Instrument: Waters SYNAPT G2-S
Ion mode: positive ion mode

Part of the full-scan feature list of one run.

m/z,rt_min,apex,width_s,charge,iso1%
277.1910,18.31,5.5e2,125,-,-
607.3890,18.31,4.6e2,65,-,-
345.9880,18.31,4.2e2,85,-,-
475.0012,18.31,3.7e2,49,-,-
445.1197,18.31,2.5e2,25,-,-
371.2266,18.39,9.9e2,187,-,-
242.2839,18.39,9.6e2,187,-,-
823.7441,18.39,6.9e2,65,-,-
835.7547,18.39,6.0e2,40,-,-
644.4911,18.39,5.4e2,42,-,-
489.0514,18.39,5.4e2,110,-,-
808.7229,18.39,4.6e2,50,-,-
520.3311,18.45,6.1e2,162,-,-
796.7470,18.45,5.9e2,57,-,-
808.7414,18.45,5.9e2,82,-,-
847.7545,18.45,5.6e2,127,-,-
347.3128,18.45,5.6e2,153,-,-
431.0829,18.45,4.2e2,102,-,-
151.1228,18.45,3.6e2,32,-,-
496.4197,18.45,3.4e2,49,-,-
210.1734,18.45,3.3e2,32,-,-
848.7702,18.53,1.1e3,145,-,-
432.2785,18.53,6.7e2,145,-,-
103.0754,18.53,5.4e2,153,-,-
305.1551,18.53,5.0e2,57,-,-
841.6660,18.53,3.4e2,25,-,-
688.5203,18.53,3.1e2,48,-,-
163.0975,18.53,2.8e2,65,-,-
210.1570,18.59,6.5e2,235,-,-
615.1759,18.59,6.0e2,82,-,-
290.1758,18.59,5.5e2,110,-,-
834.7504,18.59,4.4e2,32,-,-
628.4983,18.59,3.4e2,25,-,-
309.2171,18.65,9.8e2,139,-,-
824.7585,18.65,8.6e2,85,1,32
707.1260,18.65,7.8e2,45,-,-
836.7530,18.65,5.6e2,60,-,-
468.3879,18.65,5.2e2,202,-,-
358.0665,18.65,4.8e2,77,-,-
584.4667,18.65,4.3e2,62,-,-
